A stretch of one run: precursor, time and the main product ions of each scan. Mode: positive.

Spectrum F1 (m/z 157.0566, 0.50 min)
[
157.057,100.0%
138.997,17.0%
124.999,14.8%
96.076,9.2%
111.003,8.9%
134.090,8.9%
111.060,8.6%
140.051,7.6%
143.974,7.6%
125.958,7.0%
112.050,6.7%
140.982,6.7%
97.985,6.2%
98.983,6.2%
133.006,6.2%
106.987,4.9%
155.070,4.9%
]

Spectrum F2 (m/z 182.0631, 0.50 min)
[
159.962,100.0%
166.047,97.9%
124.989,46.1%
141.939,42.9%
165.038,41.8%
141.957,38.5%
148.037,33.0%
103.035,29.7%
140.027,26.4%
165.074,26.4%
139.050,23.1%
177.983,19.8%
]

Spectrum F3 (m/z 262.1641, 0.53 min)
[
85.021,100.0%
145.063,88.1%
145.042,76.2%
239.006,69.1%
167.056,64.3%
216.022,64.3%
212.003,57.2%
152.012,54.8%
104.940,52.4%
210.875,50.0%
203.083,45.3%
197.900,42.9%
220.940,42.9%
144.097,38.1%
]

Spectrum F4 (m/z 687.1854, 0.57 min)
[
355.084,100.0%
189.034,97.5%
207.047,27.4%
208.047,10.7%
408.953,10.7%
356.087,7.0%
408.784,7.0%
520.953,6.7%
540.958,6.3%
250.024,5.8%
526.967,5.6%
181.050,5.3%
516.947,5.1%
230.064,4.7%
264.881,4.7%
468.024,4.2%
506.987,4.2%
519.523,4.2%
546.746,4.2%
329.022,4.0%
396.990,4.0%
520.987,4.0%
]

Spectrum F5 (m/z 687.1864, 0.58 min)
[
189.038,100.0%
355.086,62.4%
356.076,18.9%
207.046,16.7%
190.037,10.9%
623.026,8.5%
458.045,6.8%
271.074,6.6%
521.134,6.3%
350.963,5.6%
404.824,5.6%
423.017,5.6%
228.037,5.3%
438.035,5.3%
297.154,5.1%
354.914,5.1%
423.919,5.1%
544.778,5.1%
278.907,4.9%
356.926,4.9%
566.863,4.9%
226.914,4.6%
]

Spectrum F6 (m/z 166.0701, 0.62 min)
[
166.071,100.0%
120.080,52.4%
133.002,28.6%
110.024,27.6%
143.990,21.9%
85.960,19.0%
120.053,17.1%
142.048,16.2%
]

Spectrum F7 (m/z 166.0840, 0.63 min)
[
120.076,100.0%
166.081,39.0%
121.081,6.2%
149.047,5.7%
131.039,4.2%
125.981,3.8%
149.071,3.6%
93.067,3.0%
110.023,2.9%
]

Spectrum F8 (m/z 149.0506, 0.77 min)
[
132.000,100.0%
102.030,49.1%
112.987,45.4%
130.966,43.6%
]

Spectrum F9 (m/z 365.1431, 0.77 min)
[
243.091,100.0%
268.948,71.9%
336.015,62.5%
173.037,56.2%
323.968,53.1%
300.996,50.0%
]

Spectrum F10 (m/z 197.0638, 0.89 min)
[
197.066,100.0%
136.925,16.2%
169.072,14.6%
154.942,13.6%
190.958,6.2%
110.056,5.9%
170.075,5.9%
180.955,5.9%
140.045,5.7%
154.962,5.4%
162.081,5.1%
179.065,5.1%
173.939,4.9%
]

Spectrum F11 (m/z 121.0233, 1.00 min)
[
121.025,100.0%
96.986,10.1%
110.968,4.2%
]

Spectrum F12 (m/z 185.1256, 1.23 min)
[
185.128,100.0%
126.086,65.0%
125.102,35.6%
143.115,30.4%
172.965,7.6%
162.996,6.0%
136.951,5.6%
143.951,4.9%
161.941,4.9%
141.957,4.5%
142.040,3.9%
163.117,3.9%
158.038,3.7%
125.958,3.3%
]

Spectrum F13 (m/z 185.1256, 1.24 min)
[
185.125,100.0%
126.086,71.8%
143.113,34.6%
125.103,19.1%
127.087,12.6%
163.936,6.1%
159.971,5.4%
127.965,4.6%
138.001,4.3%
125.084,3.9%
124.037,3.7%
128.947,3.5%
133.976,3.3%
107.939,2.9%
154.071,2.9%
143.988,2.8%
179.951,2.4%
148.937,2.2%
]

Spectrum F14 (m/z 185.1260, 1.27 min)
[
185.127,100.0%
126.086,71.5%
143.116,28.0%
125.102,20.5%
127.094,9.1%
170.054,6.6%
135.933,5.8%
167.112,5.5%
177.001,5.0%
161.963,4.8%
178.970,4.3%
142.999,3.8%
163.928,3.6%
101.939,3.0%
125.981,3.0%
160.969,3.0%
159.972,2.8%
]

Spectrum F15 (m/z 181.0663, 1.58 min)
[
181.067,100.0%
135.051,21.9%
141.956,4.9%
124.032,4.2%
106.024,4.1%
84.949,2.7%
163.043,2.5%
124.159,2.3%
136.053,1.9%
165.096,1.8%
152.948,1.7%
139.957,1.7%
157.968,1.5%
123.968,1.4%
142.043,1.4%
178.001,1.4%
]

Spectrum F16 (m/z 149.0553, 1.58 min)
[
149.057,100.0%
105.028,31.0%
137.535,11.7%
126.987,8.5%
]

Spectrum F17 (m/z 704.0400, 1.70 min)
[
644.013,100.0%
645.013,16.8%
644.972,11.2%
566.906,7.4%
521.335,7.1%
539.873,7.1%
613.863,7.1%
589.461,6.9%
645.062,6.9%
394.078,6.4%
642.997,6.1%
83.011,5.6%
494.763,5.6%
563.982,5.3%
352.036,4.8%
656.785,4.8%
675.755,4.8%
336.876,4.6%
416.048,4.6%
418.968,4.6%
522.951,4.3%
527.960,4.3%
]

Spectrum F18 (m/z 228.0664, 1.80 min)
[
228.069,100.0%
150.054,21.0%
204.965,19.5%
180.059,12.7%
209.155,10.1%
226.154,7.7%
181.947,7.1%
181.070,5.3%
226.206,5.0%
201.005,4.7%
]

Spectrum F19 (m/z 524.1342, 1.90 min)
[
214.052,100.0%
524.136,21.0%
167.092,20.7%
215.055,16.9%
184.095,16.5%
196.039,14.3%
152.066,12.2%
311.089,8.5%
165.008,7.5%
135.052,7.4%
168.096,6.8%
216.052,5.7%
182.079,4.2%
166.072,3.2%
455.830,3.1%
506.138,2.8%
213.844,2.7%
197.049,2.4%
278.848,2.4%
136.075,2.3%
185.116,2.3%
322.910,2.2%
]

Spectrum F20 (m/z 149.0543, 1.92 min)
[
149.056,100.0%
132.892,10.2%
110.002,9.3%
105.023,7.1%
130.076,5.6%
]

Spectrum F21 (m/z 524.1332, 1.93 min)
[
214.052,100.0%
167.093,25.3%
184.094,17.3%
524.128,15.6%
215.055,13.7%
165.010,6.4%
152.070,6.2%
426.876,5.4%
498.828,5.1%
311.082,4.9%
197.044,4.4%
85.020,4.2%
139.091,4.2%
168.101,4.1%
406.973,4.0%
182.079,3.8%
135.055,3.7%
318.860,3.4%
240.028,3.3%
364.813,3.3%
426.970,3.3%
430.946,3.3%
]

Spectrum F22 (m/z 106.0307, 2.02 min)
[
106.031,100.0%
81.019,24.5%
77.031,20.9%
]

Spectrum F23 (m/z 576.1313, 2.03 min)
[
415.081,100.0%
397.073,46.3%
416.087,32.7%
398.072,28.4%
254.031,20.7%
345.110,13.5%
336.972,10.0%
417.083,9.5%
438.062,9.2%
272.043,8.7%
218.010,8.2%
290.009,7.4%
371.071,7.4%
327.099,7.2%
174.017,6.9%
144.996,6.6%
364.053,6.6%
396.253,6.4%
345.139,6.1%
414.980,6.1%
425.053,6.1%
576.135,6.1%
]

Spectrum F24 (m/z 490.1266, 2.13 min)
[
314.095,100.0%
490.129,81.4%
315.095,10.1%
300.992,7.3%
242.091,6.4%
298.067,5.7%
386.948,5.5%
426.905,5.5%
150.088,5.3%
316.984,4.8%
487.534,4.8%
247.105,4.3%
398.814,4.3%
164.915,3.9%
266.087,3.9%
281.103,3.9%
341.118,3.9%
394.945,3.9%
431.186,3.7%
]

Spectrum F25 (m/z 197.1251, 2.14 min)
[
197.126,100.0%
169.131,16.4%
174.093,11.0%
154.071,10.7%
185.022,8.8%
154.936,8.2%
172.960,8.2%
152.062,7.9%
141.134,6.8%
151.069,6.8%
172.940,6.8%
179.101,5.4%
156.954,4.5%
]

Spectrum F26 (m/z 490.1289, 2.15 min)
[
490.127,100.0%
314.094,83.9%
315.100,13.9%
316.123,8.7%
487.563,8.2%
283.987,6.7%
488.269,6.3%
294.122,6.1%
206.957,5.9%
294.824,5.9%
449.243,5.9%
369.425,5.6%
266.101,5.4%
488.228,5.4%
419.138,5.2%
354.047,5.0%
299.067,4.8%
187.105,4.3%
328.167,4.1%
471.738,4.1%
316.076,3.9%
394.104,3.9%
]

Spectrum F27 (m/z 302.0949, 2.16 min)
[
302.095,100.0%
135.052,45.2%
168.045,39.7%
169.048,14.4%
269.113,12.1%
136.070,8.4%
137.085,8.0%
136.056,6.6%
267.196,6.6%
126.051,6.4%
199.973,6.2%
243.088,5.9%
276.058,4.8%
154.080,4.6%
271.841,4.6%
278.066,4.3%
217.153,3.9%
]

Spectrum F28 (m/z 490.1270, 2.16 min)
[
314.097,100.0%
490.128,96.8%
299.069,11.0%
315.098,8.5%
285.058,6.9%
267.093,6.1%
85.025,5.6%
316.066,5.2%
316.087,5.2%
195.040,5.1%
488.115,4.9%
265.066,4.7%
458.091,4.7%
255.058,4.2%
316.158,4.2%
120.038,4.1%
151.092,4.1%
435.507,4.1%
256.053,3.9%
141.011,3.7%
212.084,3.7%
298.063,3.7%
]

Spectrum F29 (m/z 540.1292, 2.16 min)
[
540.130,100.0%
364.098,53.7%
151.098,42.4%
136.071,25.1%
168.101,17.2%
198.061,15.0%
301.136,13.3%
150.088,13.0%
180.040,11.0%
341.097,11.0%
184.100,10.2%
199.055,10.2%
476.171,9.6%
195.021,9.3%
366.072,8.5%
451.418,8.5%
309.085,8.2%
315.095,8.2%
433.945,7.9%
230.052,7.6%
429.032,7.6%
466.895,7.3%
]

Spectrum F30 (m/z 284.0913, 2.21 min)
[
277.087,100.0%
91.048,90.6%
130.048,73.9%
225.066,65.9%
284.091,50.0%
259.074,49.3%
270.073,45.7%
123.050,42.7%
206.050,34.1%
278.090,30.4%
160.022,29.0%
216.057,28.3%
278.112,28.3%
142.017,27.5%
175.050,26.8%
130.022,23.2%
136.071,23.2%
257.074,23.2%
166.047,22.5%
89.055,21.0%
218.035,21.0%
188.042,20.3%
]

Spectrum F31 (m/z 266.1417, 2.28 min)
[
85.022,100.0%
207.057,55.2%
130.042,42.7%
248.084,38.5%
182.929,34.4%
244.971,29.1%
129.064,28.1%
107.042,25.0%
163.004,24.0%
184.054,21.9%
199.019,21.9%
262.993,21.9%
147.062,18.7%
249.089,18.7%
136.927,17.7%
193.083,16.7%
226.965,16.7%
]

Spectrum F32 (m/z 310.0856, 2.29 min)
[
181.040,100.0%
130.046,38.2%
281.000,30.9%
182.045,30.1%
262.985,26.0%
310.083,17.6%
163.004,12.2%
244.976,11.2%
304.014,10.6%
299.010,8.6%
183.031,6.8%
305.029,5.6%
217.037,5.4%
88.033,5.1%
199.042,5.1%
131.058,4.7%
268.000,4.7%
166.009,4.6%
181.091,4.4%
288.049,4.1%
148.058,3.9%
199.018,3.5%
]

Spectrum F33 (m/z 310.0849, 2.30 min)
[
181.039,100.0%
130.046,48.3%
310.082,26.7%
281.000,19.0%
262.988,13.3%
299.010,12.7%
199.024,8.3%
182.040,7.4%
223.070,5.4%
181.114,4.8%
226.975,4.5%
281.032,4.5%
293.166,4.5%
270.025,4.1%
139.960,3.8%
241.102,3.8%
226.952,3.6%
244.960,3.6%
182.098,3.5%
121.025,3.4%
221.998,3.4%
305.013,3.4%
]

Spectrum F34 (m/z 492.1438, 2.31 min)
[
492.144,100.0%
316.112,28.8%
490.127,10.4%
182.063,8.8%
314.092,6.2%
317.120,5.7%
283.123,3.5%
318.110,3.0%
183.066,2.0%
346.949,2.0%
135.045,1.9%
337.117,1.9%
333.071,1.9%
150.094,1.8%
426.982,1.5%
449.077,1.5%
448.144,1.5%
485.029,1.5%
255.109,1.4%
346.042,1.3%
435.022,1.3%
409.038,1.3%
]

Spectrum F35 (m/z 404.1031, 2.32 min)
[
404.099,100.0%
228.068,75.1%
229.071,8.4%
130.998,7.6%
210.061,7.6%
235.018,6.6%
214.094,6.4%
274.934,5.8%
250.015,5.4%
262.987,5.4%
184.028,5.3%
244.983,5.1%
359.924,4.9%
198.062,4.5%
134.099,4.3%
229.161,3.9%
278.967,3.9%
180.067,3.7%
230.062,3.5%
400.947,3.5%
342.949,3.3%
343.163,3.3%
]

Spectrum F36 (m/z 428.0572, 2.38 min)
[
151.095,100.0%
198.057,24.5%
348.103,16.5%
121.086,6.4%
136.071,6.4%
150.091,6.2%
251.155,6.0%
428.059,5.5%
182.040,5.3%
109.079,4.9%
169.089,4.9%
180.049,4.9%
233.154,4.9%
252.076,4.6%
215.138,4.4%
251.067,4.2%
248.972,4.0%
282.127,4.0%
367.005,4.0%
185.127,3.7%
300.899,3.7%
349.104,3.7%
]

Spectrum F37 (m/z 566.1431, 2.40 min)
[
256.062,100.0%
166.083,35.2%
566.147,24.5%
165.006,22.6%
209.104,20.9%
311.085,20.7%
257.066,16.4%
226.101,15.2%
167.086,15.0%
445.164,11.4%
196.041,9.7%
412.014,9.5%
210.110,9.0%
224.099,9.0%
135.064,8.6%
392.099,8.6%
208.998,7.8%
444.901,6.4%
556.198,6.4%
392.032,6.2%
447.117,6.2%
381.102,5.9%
]

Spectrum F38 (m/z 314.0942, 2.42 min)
[
314.093,100.0%
149.056,85.0%
266.092,6.2%
150.061,5.1%
213.008,3.9%
170.063,3.3%
241.108,3.3%
99.082,3.2%
283.126,3.2%
180.049,2.7%
142.960,2.6%
282.127,2.6%
282.895,2.6%
273.055,2.4%
303.111,2.3%
267.259,2.2%
274.997,2.2%
308.918,2.2%
299.085,2.0%
283.090,1.8%
195.060,1.7%
298.053,1.7%
]

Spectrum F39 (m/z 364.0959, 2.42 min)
[
364.095,100.0%
184.092,31.2%
230.051,31.2%
300.137,31.2%
138.088,29.5%
135.046,25.1%
195.102,25.1%
182.076,21.9%
168.042,19.7%
219.061,16.9%
185.039,15.8%
265.055,15.3%
152.090,14.8%
184.114,14.8%
308.972,14.2%
348.984,13.7%
198.058,13.1%
250.947,12.6%
343.074,12.0%
180.053,10.9%
151.073,9.8%
277.987,9.8%
]

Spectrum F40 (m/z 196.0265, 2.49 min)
[
121.023,100.0%
196.028,37.9%
163.047,6.0%
120.998,5.0%
135.041,5.0%
89.055,4.0%
133.086,4.0%
122.030,3.8%
183.064,3.6%
109.062,3.5%
147.037,3.3%
164.054,3.3%
178.101,3.3%
148.061,3.2%
167.067,3.2%
165.090,3.1%
138.060,2.9%
174.968,2.9%
179.027,2.8%
181.005,2.5%
149.957,2.4%
]

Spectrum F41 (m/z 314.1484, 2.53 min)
[
149.057,100.0%
314.148,78.0%
150.060,21.5%
105.028,21.1%
119.082,6.9%
268.130,6.3%
263.046,6.0%
180.047,5.3%
291.887,4.9%
209.076,4.8%
218.998,4.8%
298.113,4.8%
138.034,4.1%
247.029,3.7%
256.104,3.7%
165.029,3.5%
215.103,3.5%
144.958,3.3%
289.070,3.3%
291.045,3.3%
295.114,3.3%
268.091,3.2%
]

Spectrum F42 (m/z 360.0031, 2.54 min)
[
358.086,100.0%
163.072,23.1%
150.053,8.3%
325.105,8.3%
294.084,7.7%
210.019,7.5%
257.090,7.1%
200.077,6.7%
344.074,6.2%
274.069,5.8%
299.103,5.6%
310.101,5.6%
255.058,5.4%
254.932,5.2%
276.929,5.2%
292.054,5.2%
147.078,5.0%
150.072,5.0%
231.061,5.0%
232.919,5.0%
344.047,5.0%
181.040,4.8%
]

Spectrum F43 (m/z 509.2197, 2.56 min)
[
509.218,100.0%
451.213,12.8%
336.078,3.6%
152.087,3.2%
450.950,2.7%
399.031,2.6%
235.092,2.5%
163.073,2.3%
181.067,2.2%
331.151,2.2%
452.228,2.2%
83.016,2.2%
133.059,2.2%
337.104,2.2%
410.426,2.2%
487.061,2.2%
507.242,2.1%
315.165,2.0%
450.085,2.0%
505.265,2.0%
507.275,2.0%
366.982,1.9%
]

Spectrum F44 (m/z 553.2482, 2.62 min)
[
553.249,100.0%
404.061,11.5%
495.246,10.5%
357.112,8.1%
409.105,6.1%
405.048,4.9%
346.098,4.5%
257.923,4.2%
179.025,4.0%
337.102,3.8%
105.043,3.7%
507.221,3.5%
307.199,3.4%
415.023,3.4%
279.103,3.2%
297.978,3.2%
500.550,3.2%
310.960,3.0%
339.103,3.0%
252.085,2.9%
498.104,2.9%
520.094,2.9%
]

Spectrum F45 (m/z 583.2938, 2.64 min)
[
583.291,100.0%
337.106,27.8%
271.076,8.5%
405.224,3.8%
447.023,2.5%
525.283,2.4%
331.140,2.4%
567.230,2.3%
526.286,1.8%
335.304,1.8%
332.008,1.7%
334.142,1.7%
501.146,1.7%
520.024,1.7%
406.975,1.6%
550.083,1.6%
568.126,1.6%
492.039,1.5%
547.150,1.5%
485.099,1.4%
581.263,1.4%
390.979,1.3%
]

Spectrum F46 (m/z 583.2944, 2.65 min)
[
583.293,100.0%
337.105,15.2%
525.286,8.9%
271.080,5.4%
236.971,4.0%
365.145,4.0%
435.110,4.0%
534.968,4.0%
498.103,3.9%
386.035,3.8%
451.994,3.5%
525.341,3.5%
558.005,3.5%
420.029,3.4%
461.081,3.4%
312.945,3.2%
417.091,3.2%
526.298,3.2%
541.260,3.2%
508.019,3.0%
328.064,2.8%
407.144,2.7%
]

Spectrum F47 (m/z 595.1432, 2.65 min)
[
339.158,100.0%
515.188,49.5%
513.172,48.8%
337.139,47.5%
592.309,29.2%
340.158,20.6%
417.097,19.6%
481.264,18.6%
133.082,17.9%
593.322,16.9%
516.196,16.3%
595.149,15.6%
513.115,15.3%
592.348,15.3%
89.053,14.6%
497.173,14.6%
437.104,12.6%
575.308,12.0%
191.088,11.6%
530.302,11.3%
232.030,10.3%
399.088,10.3%
]

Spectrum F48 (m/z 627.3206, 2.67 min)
[
627.319,100.0%
624.029,25.0%
450.174,9.0%
274.147,7.2%
625.058,5.3%
569.325,4.7%
624.368,4.3%
449.056,3.5%
551.126,3.5%
531.151,2.9%
184.038,2.6%
453.072,2.6%
342.083,2.5%
189.051,2.4%
128.035,2.3%
477.987,2.2%
267.124,2.1%
498.431,2.1%
549.130,2.1%
623.017,2.1%
424.979,2.0%
560.890,2.0%
]

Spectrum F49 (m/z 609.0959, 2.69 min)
[
433.061,100.0%
451.074,54.3%
609.096,35.6%
434.071,26.1%
452.076,17.5%
435.072,15.4%
133.083,14.4%
203.038,14.1%
337.140,11.0%
304.997,10.0%
274.149,7.8%
221.045,7.3%
239.056,6.6%
268.977,6.3%
286.990,6.3%
513.180,6.3%
221.080,5.8%
293.102,5.8%
518.474,4.9%
396.454,4.7%
221.103,4.5%
301.004,4.5%
]

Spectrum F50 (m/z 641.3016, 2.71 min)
[
641.298,100.0%
638.689,10.6%
544.338,10.3%
602.018,10.0%
638.335,9.7%
145.060,8.9%
194.079,8.9%
583.290,8.9%
636.555,8.9%
226.086,8.6%
313.156,8.6%
207.138,8.0%
200.136,7.4%
358.204,7.1%
449.035,7.1%
480.042,7.1%
561.674,7.1%
632.350,7.1%
198.119,6.8%
328.116,6.8%
390.933,6.8%
426.478,6.8%
]

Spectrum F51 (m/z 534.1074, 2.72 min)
[
534.107,100.0%
340.066,35.3%
360.074,21.9%
341.049,14.8%
358.077,14.2%
273.054,12.6%
342.056,12.2%
291.054,6.9%
438.831,6.6%
165.043,6.4%
192.987,6.4%
412.892,6.4%
305.089,6.2%
532.183,6.2%
204.106,5.6%
335.079,5.5%
103.021,5.3%
311.059,5.3%
398.920,5.3%
149.055,4.9%
299.033,4.7%
389.355,4.7%
]

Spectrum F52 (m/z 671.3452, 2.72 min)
[
671.346,100.0%
433.066,8.6%
389.083,8.1%
589.905,8.1%
613.341,8.1%
353.041,7.2%
493.370,7.2%
418.994,6.7%
225.109,6.0%
338.109,5.8%
510.993,5.8%
623.030,5.8%
358.214,5.6%
572.478,5.6%
579.067,5.6%
156.075,5.3%
318.161,5.3%
487.738,5.3%
637.234,5.3%
312.116,4.9%
547.988,4.9%
664.285,4.9%
]

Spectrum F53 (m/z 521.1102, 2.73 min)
[
521.112,100.0%
518.108,14.6%
346.081,12.8%
345.080,11.6%
422.015,8.0%
343.087,7.7%
459.117,7.5%
382.005,6.3%
342.070,6.1%
425.092,6.1%
285.147,5.8%
297.057,5.8%
328.124,5.5%
347.077,5.5%
236.039,5.3%
314.992,5.1%
519.229,5.1%
196.912,4.8%
519.163,4.8%
340.957,4.6%
459.784,4.6%
107.049,4.4%
]

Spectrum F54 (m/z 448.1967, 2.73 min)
[
448.202,100.0%
272.165,36.9%
201.123,21.1%
166.120,13.8%
141.014,13.0%
159.024,7.9%
271.150,5.7%
242.064,5.5%
407.054,5.5%
170.055,5.3%
357.145,5.3%
419.131,5.3%
385.049,5.1%
135.076,4.8%
199.109,4.8%
261.181,4.8%
242.128,4.6%
203.061,4.4%
111.078,4.2%
171.059,4.2%
317.066,4.2%
388.098,4.2%
]

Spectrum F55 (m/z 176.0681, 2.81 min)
[
130.061,100.0%
176.067,42.1%
131.063,13.1%
83.076,2.2%
]

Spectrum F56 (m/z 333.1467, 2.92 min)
[
331.132,100.0%
333.148,43.9%
149.056,18.8%
182.062,11.6%
150.089,7.3%
120.075,6.6%
297.140,5.6%
240.110,5.1%
283.121,4.8%
272.149,4.7%
316.110,4.7%
293.118,4.6%
137.060,4.4%
330.991,4.4%
289.228,4.1%
302.103,4.1%
125.034,4.0%
113.014,3.9%
123.005,3.7%
116.994,3.6%
150.039,3.6%
281.062,3.4%
]

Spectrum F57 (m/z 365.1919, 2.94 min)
[
365.189,100.0%
197.079,46.9%
317.198,44.1%
305.144,41.4%
250.920,33.3%
307.984,27.0%
82.940,25.2%
319.180,25.2%
217.154,23.4%
243.098,23.4%
303.993,23.4%
143.078,22.5%
144.077,22.5%
296.203,22.5%
302.162,21.6%
363.177,20.7%
208.878,19.8%
349.155,18.0%
121.059,17.1%
283.044,17.1%
363.210,17.1%
283.164,16.2%
]

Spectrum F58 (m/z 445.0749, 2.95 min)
[
182.061,100.0%
365.120,42.2%
151.096,26.5%
295.042,14.7%
389.002,12.7%
115.045,11.4%
321.009,11.4%
337.102,11.1%
179.103,10.8%
274.016,9.5%
285.144,9.5%
284.864,9.1%
384.858,9.1%
404.919,9.1%
427.102,9.1%
266.148,8.5%
390.041,8.5%
284.136,7.5%
267.089,7.2%
314.189,7.2%
403.970,7.2%
301.172,6.9%
]

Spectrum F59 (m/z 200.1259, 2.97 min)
[
200.123,100.0%
76.032,40.0%
125.091,21.6%
176.976,14.9%
158.963,14.0%
183.103,12.4%
178.971,9.2%
155.966,8.6%
177.955,8.6%
124.997,5.7%
176.009,5.7%
97.096,5.1%
170.960,5.1%
]

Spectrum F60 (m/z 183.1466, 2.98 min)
[
156.136,100.0%
183.148,71.4%
159.966,14.1%
157.119,6.7%
85.059,6.5%
138.094,4.4%
157.140,4.1%
125.058,4.0%
180.120,3.8%
156.952,3.7%
161.094,3.4%
113.961,3.3%
133.956,3.3%
141.956,3.1%
153.057,3.1%
179.106,3.1%
160.966,2.7%
141.939,2.4%
161.010,2.4%
]

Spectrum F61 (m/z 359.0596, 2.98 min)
[
359.060,100.0%
273.058,11.9%
163.071,11.1%
107.041,6.1%
212.035,6.1%
290.008,6.1%
93.063,5.9%
299.156,5.7%
136.038,5.3%
259.049,5.3%
315.067,5.3%
261.084,5.1%
274.073,5.1%
202.980,4.9%
282.103,4.9%
300.897,4.9%
123.016,4.7%
275.125,4.7%
276.030,4.7%
203.064,4.5%
291.053,4.5%
179.983,4.3%
]

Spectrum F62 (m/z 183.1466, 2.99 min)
[
156.134,100.0%
183.145,37.4%
161.097,10.2%
157.130,8.5%
85.060,5.5%
81.065,3.1%
141.953,3.1%
143.086,2.8%
159.956,2.8%
95.004,2.7%
106.936,2.7%
125.949,2.7%
131.968,2.6%
179.107,2.5%
177.983,2.3%
]

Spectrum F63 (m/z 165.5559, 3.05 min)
[
126.058,100.0%
134.060,89.8%
125.057,68.1%
139.054,60.9%
138.069,55.1%
107.012,53.6%
138.006,52.2%
137.001,46.4%
156.055,46.4%
157.043,46.4%
147.034,43.5%
84.950,39.1%
108.049,34.8%
137.060,34.8%
95.073,33.3%
162.007,31.9%
139.019,29.0%
148.074,29.0%
]

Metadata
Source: Homo sapiens
MS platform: maXis
Clinical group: healthy
Material: urine
Study: DrugMetabolism
